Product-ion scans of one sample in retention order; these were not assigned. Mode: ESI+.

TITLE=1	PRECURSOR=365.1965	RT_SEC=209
# mass/charge	rel. int.
172.1153	100.0
183.1574	91.6
243.1075	85.4
267.0977	75.0
272.9248	58.3
281.1311	77.1
298.8737	77.1
318.9255	75.0
322.2017	68.8
329.1866	64.6
361.9617	47.9
362.6924	100.0
363.1357	93.7
363.1622	87.5
363.2570	70.8

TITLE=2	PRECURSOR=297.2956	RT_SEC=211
# mass/charge	rel. int.
118.0790	38.1
159.9693	41.9
164.1137	32.4
164.1978	10.5
178.9557	45.7
195.1757	35.2
250.9378	47.6
253.1069	14.3
257.2413	100.0
275.9593	11.4

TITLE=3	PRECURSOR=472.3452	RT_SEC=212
# mass/charge	rel. int.
200.8938	100.0
205.1275	75.5
226.9554	82.2
232.1232	100.0
271.0518	80.0
288.9177	77.8
291.1540	95.5
305.2513	73.3
307.0051	75.5
325.1286	46.7
400.0662	100.0
426.1451	60.0
454.8612	80.0
457.3035	75.5
469.7815	26.7

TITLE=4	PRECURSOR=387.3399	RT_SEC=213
# mass/charge	rel. int.
135.0041	35.6
204.2283	12.6
205.1314	100.0
206.1339	40.8
253.1101	19.0
273.1482	14.4
302.1387	24.7
325.2541	23.0
332.9356	20.7
362.1698	28.7

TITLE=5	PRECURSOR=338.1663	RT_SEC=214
# mass/charge	rel. int.
146.9989	51.2
176.7938	100.0
276.9215	85.4
292.9171	80.5
331.2144	82.9
335.2039	12.2
336.2571	85.4

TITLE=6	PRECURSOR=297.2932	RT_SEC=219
# mass/charge	rel. int.
189.0259	23.6
224.1327	45.3
240.2434	31.1
243.8026	4.7
257.2468	100.0
258.2625	29.2
261.2144	24.5
279.2367	33.0
287.9921	31.1
295.1067	51.9

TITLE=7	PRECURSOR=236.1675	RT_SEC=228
# mass/charge	rel. int.
144.1528	30.7
195.1418	100.0
210.0187	8.0
219.9360	35.0
233.0087	29.9

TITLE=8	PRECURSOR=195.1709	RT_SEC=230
# mass/charge	rel. int.
94.1018	39.4
133.0193	35.3
134.9347	32.3
135.0541	100.0
136.0529	23.2
137.0686	70.7
148.1635	34.3
148.9222	44.5
153.9962	28.3
161.1007	53.5
164.0500	46.5
174.9764	32.3
178.9530	19.2
188.9796	55.5
193.1116	44.5

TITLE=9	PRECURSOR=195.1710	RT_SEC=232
# mass/charge	rel. int.
99.0286	44.9
123.1529	24.7
126.0881	42.7
129.9066	31.4
135.0531	100.0
137.0989	47.2
188.9792	43.8
193.0806	57.3
193.1249	96.6

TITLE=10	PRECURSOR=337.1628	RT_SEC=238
# mass/charge	rel. int.
174.8134	70.9
185.8432	10.9
205.0734	70.9
208.0664	74.5
216.1330	40.0
234.9407	65.4
242.9432	89.0
265.1574	72.7
268.8819	70.9
278.1543	63.6
280.9010	92.7
281.1611	76.4
284.0499	40.0
299.1282	100.0
331.1273	58.1
335.1932	56.4
335.2603	56.4

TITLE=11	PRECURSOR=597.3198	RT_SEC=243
# mass/charge	rel. int.
207.9545	10.0
229.0086	12.6
233.0401	55.4
235.0444	10.6
247.0553	12.9
253.9969	10.3
275.0429	13.4
299.1113	10.0
301.3441	7.1
305.1366	10.0
308.8898	14.0
319.2168	12.3
320.1948	7.1
321.0531	11.7
321.0918	100.0
321.2064	11.7
322.0923	24.0
323.0912	11.1
328.8186	13.7
375.0109	12.3
379.7788	7.1
509.1540	21.4

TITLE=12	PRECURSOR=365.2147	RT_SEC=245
# mass/charge	rel. int.
88.9421	17.7
197.2121	19.5
226.9612	10.1
229.0093	23.7
233.0473	42.0
234.0420	25.4
240.7901	22.5
243.0980	17.7
275.0579	51.5
293.0804	8.3
298.9628	20.1
299.1066	100.0
300.1104	38.5
300.3572	10.1
301.2126	25.4
321.0243	27.8
321.0865	24.3
325.0961	13.0
353.0937	20.1
358.6805	24.3
363.1732	21.3

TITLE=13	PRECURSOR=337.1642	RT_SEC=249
# mass/charge	rel. int.
140.9826	59.7
162.0033	73.7
193.1139	100.0
235.0596	66.7
244.9810	45.6
245.9657	31.6
271.9563	38.6
277.2130	77.2
279.0639	59.7
291.1939	63.2
299.1418	91.2
301.0714	47.4
306.2389	12.3
315.2280	70.2
331.2068	45.6
335.1749	52.6
335.2186	47.4

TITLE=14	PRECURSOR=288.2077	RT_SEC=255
# mass/charge	rel. int.
74.9613	76.2
98.9040	88.1
140.8479	11.9
261.9863	81.0
286.2784	100.0

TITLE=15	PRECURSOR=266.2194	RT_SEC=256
# mass/charge	rel. int.
128.9526	49.0
133.9776	77.5
135.0040	100.0
139.1465	77.5
161.1386	53.0
224.0879	95.9
229.2262	42.8
238.0022	75.5
247.1243	71.4
264.0637	71.4
266.2175	83.6

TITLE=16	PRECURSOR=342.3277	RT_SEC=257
# mass/charge	rel. int.
158.9445	40.8
163.0742	100.0
272.2679	5.1
275.1580	59.2
283.0450	32.6
294.8572	41.8
295.0383	6.1
296.2044	36.7
297.9287	40.8
300.2229	15.3
327.2263	35.7
340.2113	40.8

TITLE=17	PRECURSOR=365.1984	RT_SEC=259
# mass/charge	rel. int.
275.1604	73.2
299.1044	76.8
319.1991	100.0
319.2631	71.4
321.7449	26.8
337.0456	51.8
349.0730	94.6
363.2570	51.8

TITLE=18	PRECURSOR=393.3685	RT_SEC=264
# mass/charge	rel. int.
203.0986	46.4
211.1733	68.1
282.9178	52.2
347.2135	30.4
357.0778	17.4
373.8984	43.5
391.2030	100.0

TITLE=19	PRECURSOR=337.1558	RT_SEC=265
# mass/charge	rel. int.
158.9620	100.0
205.1302	94.1
232.2321	62.7
265.2511	37.2
299.1004	60.8
304.1400	86.2
319.2308	39.2

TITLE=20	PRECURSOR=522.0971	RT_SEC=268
# mass/charge	rel. int.
226.9432	30.3
243.0980	25.7
267.1397	22.4
273.1151	17.1
325.2862	25.7
351.2946	11.2
353.9613	23.7
393.2961	30.3
413.2531	22.4
435.1590	23.7
439.1929	25.0
459.0998	29.6
460.8103	17.1
480.9603	8.6
498.4950	100.0
501.2476	15.8
507.4867	22.4
518.9955	20.4

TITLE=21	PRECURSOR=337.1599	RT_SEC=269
# mass/charge	rel. int.
128.9810	90.4
145.8797	67.3
189.9895	44.2
250.8746	78.9
271.0810	90.4
295.1714	59.6
302.9860	100.0
313.9367	17.3
329.2115	82.7
335.1820	71.1

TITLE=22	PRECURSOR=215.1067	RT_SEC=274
# mass/charge	rel. int.
117.0696	100.0
160.9845	66.0
213.1954	90.6

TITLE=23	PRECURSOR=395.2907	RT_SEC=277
# mass/charge	rel. int.
215.0639	33.7
250.1820	38.0
257.1126	44.6
265.1280	34.8
267.0681	32.6
268.1907	32.6
278.9407	23.9
292.8996	44.6
295.1884	32.6
327.2189	38.0
371.0692	26.1
377.1976	12.0
377.2323	39.1
393.1932	37.0
393.2939	100.0

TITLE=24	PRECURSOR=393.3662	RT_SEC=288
# mass/charge	rel. int.
149.0144	75.0
189.0721	68.3
226.9641	100.0
240.9191	48.3
251.8710	55.0
325.2789	70.0
329.1790	78.3
385.1578	31.7
391.2829	73.3

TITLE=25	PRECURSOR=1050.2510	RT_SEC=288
# mass/charge	rel. int.
128.0700	43.9
129.0527	76.5
300.0848	35.7
301.2091	45.9
509.2678	42.8
658.4991	37.7
675.3823	31.6
706.9576	35.7
886.7425	38.8
890.6736	40.8
904.9585	41.8
942.6788	32.6
944.0061	100.0
945.1291	41.8
945.9915	28.6
947.0134	34.7
954.9009	31.6
978.8405	31.6
984.8359	44.9
1001.7164	65.3
1005.7745	29.6
1008.7286	33.7

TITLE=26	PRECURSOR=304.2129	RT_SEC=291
# mass/charge	rel. int.
139.0338	89.8
156.9472	71.4
166.1608	100.0
187.0537	81.6
192.9423	81.6
229.0482	87.7
254.3104	10.2
265.0145	83.7
280.0578	73.5
288.1942	77.5
302.2903	73.5

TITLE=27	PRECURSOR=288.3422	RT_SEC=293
# mass/charge	rel. int.
135.0015	95.5
178.2085	97.7
222.2721	71.1
222.9041	84.4
245.0708	95.5
248.9595	86.7
249.1823	100.0
273.2233	71.1
286.2732	86.7

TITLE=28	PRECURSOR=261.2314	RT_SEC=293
# mass/charge	rel. int.
125.9160	9.8
194.0350	72.5
206.1453	64.7
236.1154	100.0
259.1128	68.6

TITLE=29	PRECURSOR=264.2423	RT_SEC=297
# mass/charge	rel. int.
97.9409	50.0
174.1038	71.2
180.8067	38.5
180.9030	96.2
188.2033	77.0
193.0859	55.8
196.9243	69.2
216.1384	78.9
221.1586	98.1
221.1882	65.4
244.0786	100.0
245.1892	67.3
262.1405	73.1
262.2887	38.5

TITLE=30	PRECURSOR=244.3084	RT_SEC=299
# mass/charge	rel. int.
121.1020	72.5
135.0593	39.2
176.9443	60.8
207.1346	68.6
226.1765	72.5
226.9339	100.0

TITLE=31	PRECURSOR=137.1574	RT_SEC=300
# mass/charge	rel. int.
135.0523	100.0

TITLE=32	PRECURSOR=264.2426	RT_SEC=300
# mass/charge	rel. int.
205.0815	100.0
205.1270	54.9
206.1367	70.6
238.0815	37.3
261.3264	11.8
262.1758	17.6

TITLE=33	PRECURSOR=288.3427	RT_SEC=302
# mass/charge	rel. int.
136.0482	64.7
158.9219	80.4
209.9236	90.2
220.9341	60.8
253.1795	72.5
279.1500	11.8
286.1780	90.2
286.2158	92.2
286.2865	100.0
286.3134	88.2

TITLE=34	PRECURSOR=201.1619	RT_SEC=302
# mass/charge	rel. int.
135.0571	100.0
145.1024	46.9
158.0055	50.0
158.9645	10.4
201.1649	83.3

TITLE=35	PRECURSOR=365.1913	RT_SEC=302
# mass/charge	rel. int.
191.0381	72.9
197.8410	96.6
224.9312	54.2
226.9551	67.8
275.8732	44.1
289.9543	100.0
308.2502	35.6
309.9391	45.8
363.3134	61.0

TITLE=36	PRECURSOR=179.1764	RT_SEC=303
# mass/charge	rel. int.
97.0613	71.7
100.9898	54.7
109.0694	100.0
115.9748	58.5
158.9596	60.3

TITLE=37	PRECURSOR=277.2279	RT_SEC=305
# mass/charge	rel. int.
124.9916	60.9
132.1604	65.5
155.1137	35.6
157.0512	100.0
200.0375	46.0
235.1752	24.1
239.2986	29.9

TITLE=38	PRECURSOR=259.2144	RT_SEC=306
# mass/charge	rel. int.
99.0799	80.3
167.0360	50.0
177.1612	47.0
197.1419	68.2
198.9135	59.1
201.1188	65.1
218.0665	34.9
235.0833	43.9
241.1910	100.0
247.0831	71.2
257.1536	56.1
257.2397	31.8

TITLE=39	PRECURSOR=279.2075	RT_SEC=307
# mass/charge	rel. int.
95.0882	47.4
124.1191	48.7
137.1335	44.9
139.0055	41.0
160.1576	60.3
179.7917	21.8
179.8264	9.0
202.1440	7.7
223.0941	57.7
240.9100	38.4
241.1093	34.6
254.0502	56.4
254.1453	42.3
259.1218	79.5
277.1783	100.0
277.3282	11.5

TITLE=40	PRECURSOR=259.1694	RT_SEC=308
# mass/charge	rel. int.
87.0445	46.9
119.0623	77.5
136.9286	91.8
145.0063	65.3
195.0863	81.6
213.0847	100.0
220.0005	79.6
220.1126	89.8
225.1038	61.2
228.8524	81.6
241.9082	46.9
251.2066	10.2
257.1568	59.2
257.1951	71.4
257.2461	98.0

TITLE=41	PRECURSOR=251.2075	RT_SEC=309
# mass/charge	rel. int.
127.0949	100.0
135.0500	70.6
202.9537	74.5
221.9282	100.0
231.8681	62.7
249.1477	72.5

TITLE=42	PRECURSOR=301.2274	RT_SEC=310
# mass/charge	rel. int.
121.9221	3.0
158.1604	7.0
178.2139	4.0
188.1379	5.1
191.1177	6.4
191.9269	6.1
193.8107	5.7
212.7831	5.5
240.1453	13.5
258.2554	7.4
259.1671	7.4
261.1722	7.0
269.8509	2.5
271.0775	7.2
271.7820	3.0
272.0805	9.5
276.1109	6.4
276.9311	8.1
281.6944	8.0
299.1103	100.0
299.1654	8.1
299.2652	8.1

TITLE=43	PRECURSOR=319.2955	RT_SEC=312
# mass/charge	rel. int.
105.9747	8.8
138.9049	55.9
140.9872	83.8
235.1326	55.9
259.1658	57.4
261.1949	100.0
263.1239	75.0
272.1398	39.7
273.1480	78.0
277.2094	64.7
279.1552	60.3
279.2298	16.2
286.2865	60.3
316.2067	47.1
317.1447	41.2
317.1808	57.4
317.2084	54.4

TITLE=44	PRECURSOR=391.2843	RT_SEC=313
# mass/charge	rel. int.
159.0648	98.1
260.1672	62.9
279.1607	94.4
280.1550	64.8
281.1907	62.9
285.1702	70.4
326.9993	16.7
348.1923	100.0
371.2422	50.0
389.1965	48.1
389.2368	94.4

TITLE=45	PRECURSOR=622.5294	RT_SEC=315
# mass/charge	rel. int.
226.9581	49.2
302.9063	87.7
337.1072	100.0
340.1523	58.5
343.1300	64.6
365.1299	49.2
365.8197	67.7
385.2787	49.2
393.2919	83.1
398.9049	53.9
419.9470	49.2
423.1853	67.7
427.8296	43.1
453.3433	36.9
462.0833	41.5
477.5291	35.4
478.0334	86.2
489.2305	43.1
496.8398	72.3
537.9233	47.7
561.7349	75.4
619.4937	46.2

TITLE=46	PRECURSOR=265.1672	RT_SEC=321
# mass/charge	rel. int.
104.9005	12.3
105.0696	8.4
115.0065	8.4
117.0697	10.1
119.1382	8.4
120.9972	7.6
139.0761	11.9
177.1827	9.3
209.1147	10.1
227.1590	9.7
239.1326	8.6
246.1375	37.2
246.1737	9.3
246.2183	8.4
246.2433	8.9
247.1269	9.5
249.1559	8.4
255.1444	100.0
256.1469	22.0
263.1207	13.6
263.1562	8.2
263.1788	8.9

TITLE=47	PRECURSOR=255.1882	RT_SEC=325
# mass/charge	rel. int.
125.1317	68.3
136.9870	76.6
151.1292	78.3
177.1614	75.0
184.9894	78.3
197.1505	73.3
210.1858	48.3
218.1315	58.3
227.1229	31.7
229.1476	43.3
230.2599	88.3
234.1241	70.0
239.1293	60.0
246.1346	100.0
253.1407	58.3

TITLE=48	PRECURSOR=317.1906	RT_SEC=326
# mass/charge	rel. int.
90.9737	15.0
119.0885	11.5
152.0720	14.2
225.0087	16.2
231.1088	13.9
231.2177	14.2
241.0586	13.6
244.8282	15.3
249.1469	100.0
250.1552	12.4
251.1564	10.9
261.1852	16.5
275.1958	13.9
277.1332	10.9
277.1895	10.0
279.1555	23.0
281.0606	14.2
297.0708	13.0
301.1780	12.7
307.2173	10.3
310.9342	12.4
315.1924	13.6

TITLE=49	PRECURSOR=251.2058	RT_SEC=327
# mass/charge	rel. int.
156.8127	1.1
196.0044	1.1
200.9386	1.0
209.1154	2.1
249.1469	100.0

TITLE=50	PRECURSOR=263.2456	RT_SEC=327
# mass/charge	rel. int.
77.9523	48.1
93.0033	10.1
96.9417	38.7
97.0631	37.2
101.9754	27.1
107.0852	25.6
148.9876	17.1
193.0777	34.1
199.1355	41.8
208.1291	17.1
246.1366	42.6
255.1408	100.0
261.1323	61.3
261.1880	31.0

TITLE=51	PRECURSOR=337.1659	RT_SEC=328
# mass/charge	rel. int.
76.0587	100.0
151.0974	38.7
166.0147	8.1
227.1768	51.6
240.8548	25.8
246.1339	9.7
251.1581	50.0
267.0940	27.4
291.0646	46.8
295.1370	93.5
313.1476	67.7
334.0684	25.8
335.2218	48.4

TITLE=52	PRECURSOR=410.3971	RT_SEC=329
# mass/charge	rel. int.
154.1022	90.8
172.1568	29.6
183.1706	53.7
209.1145	100.0
210.1195	85.2
276.9279	59.3
300.1192	70.4
301.2200	51.9
325.1927	55.6
337.8745	27.8
340.4091	50.0
369.0527	46.3
371.1572	72.2
408.2986	66.7
408.3308	42.6

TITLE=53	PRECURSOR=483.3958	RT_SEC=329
# mass/charge	rel. int.
96.0722	3.4
203.0020	23.1
211.0922	23.1
249.1459	100.0
249.2861	12.2
249.3112	10.9
257.1574	30.6
257.8881	12.9
259.1642	21.8
259.9363	19.0
260.1830	30.6
261.1819	17.0
278.8974	21.1
299.1042	19.7
450.8313	3.4

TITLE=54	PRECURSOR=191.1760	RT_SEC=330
# mass/charge	rel. int.
189.0857	100.0

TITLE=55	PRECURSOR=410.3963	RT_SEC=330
# mass/charge	rel. int.
187.9388	12.2
226.9460	67.4
267.1655	100.0
275.1996	87.8
311.9135	65.3
339.3347	49.0
349.1988	85.8
359.2380	73.5
375.2184	81.7
388.1887	46.9
408.2986	20.4
408.3307	57.2

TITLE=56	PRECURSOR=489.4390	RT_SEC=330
# mass/charge	rel. int.
166.9719	20.1
238.8864	27.5
240.8768	22.8
249.1444	55.7
260.1704	32.2
261.1883	23.5
263.1237	30.9
263.1983	100.0
264.1991	29.5
354.0659	19.5
355.1445	22.1
425.1433	32.2
428.8751	24.8
434.8932	17.4
451.1480	16.8
487.3143	24.2

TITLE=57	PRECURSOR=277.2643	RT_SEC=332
# mass/charge	rel. int.
111.0083	100.0
139.0056	60.4
140.9564	93.8
157.0443	79.2
213.0733	70.8
218.1196	60.4
234.1574	83.3
275.1896	83.3
275.2820	93.8

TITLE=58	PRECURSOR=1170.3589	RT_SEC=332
# mass/charge	rel. int.
158.9619	14.3
187.0591	14.9
226.9490	10.2
249.1473	26.2
251.1563	13.1
277.2158	14.9
765.9727	11.4
852.4617	9.9
878.6877	13.1
893.2332	12.5
903.8812	15.7
929.2975	10.5
943.9899	100.0
944.9973	25.4
945.0624	14.3
946.9760	13.7
1003.3972	13.1
1076.7660	11.1
1083.1781	11.1
1094.6833	10.5
1111.8929	11.1
1155.8386	12.0

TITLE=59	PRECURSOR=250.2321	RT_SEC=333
# mass/charge	rel. int.
123.1153	89.5
130.8239	84.2
135.1171	91.2
158.9293	84.2
189.0283	100.0
195.9459	68.4
213.0356	64.9
235.1446	72.0
247.0708	40.4
248.1694	61.4
248.2414	66.7
250.2322	14.0

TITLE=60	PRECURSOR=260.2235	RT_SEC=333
# mass/charge	rel. int.
135.0293	100.0
143.9975	80.4
176.9179	63.0
233.7620	80.4
243.1660	76.1
258.1787	84.8
258.2596	26.1

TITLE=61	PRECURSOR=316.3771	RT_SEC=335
# mass/charge	rel. int.
149.0628	50.7
162.1042	7.2
207.1975	73.9
235.1293	53.6
249.1446	100.0
250.1487	62.4
250.1755	58.0
256.1246	62.4
257.1506	79.7
259.1703	60.9
273.1378	46.4
279.1531	44.9
293.7035	55.1
298.0964	68.1
313.1897	53.6
314.2003	84.1
314.3100	56.5

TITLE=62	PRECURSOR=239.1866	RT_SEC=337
# mass/charge	rel. int.
89.9370	79.1
116.0024	58.1
131.9752	69.3
140.9327	9.7
154.9403	66.1
174.9341	100.0
188.0233	59.7
189.0228	58.1
219.1725	70.9
223.2101	56.4

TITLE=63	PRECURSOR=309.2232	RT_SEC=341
# mass/charge	rel. int.
95.0864	36.7
189.0912	38.5
198.0984	43.1
243.1754	27.5
249.0287	48.6
249.1470	100.0
250.1480	46.8
251.7731	26.6
271.2643	38.5
283.9322	47.7
289.1540	31.2
307.0918	33.9
307.1769	33.9
307.2103	37.6

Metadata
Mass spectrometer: maXis
Preparation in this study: Skin swabs extracted in 50% ethanol, analysed by LC-MS/MS on a Bruker maXis qTOF.
Run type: standard
Material: beauty product
Title: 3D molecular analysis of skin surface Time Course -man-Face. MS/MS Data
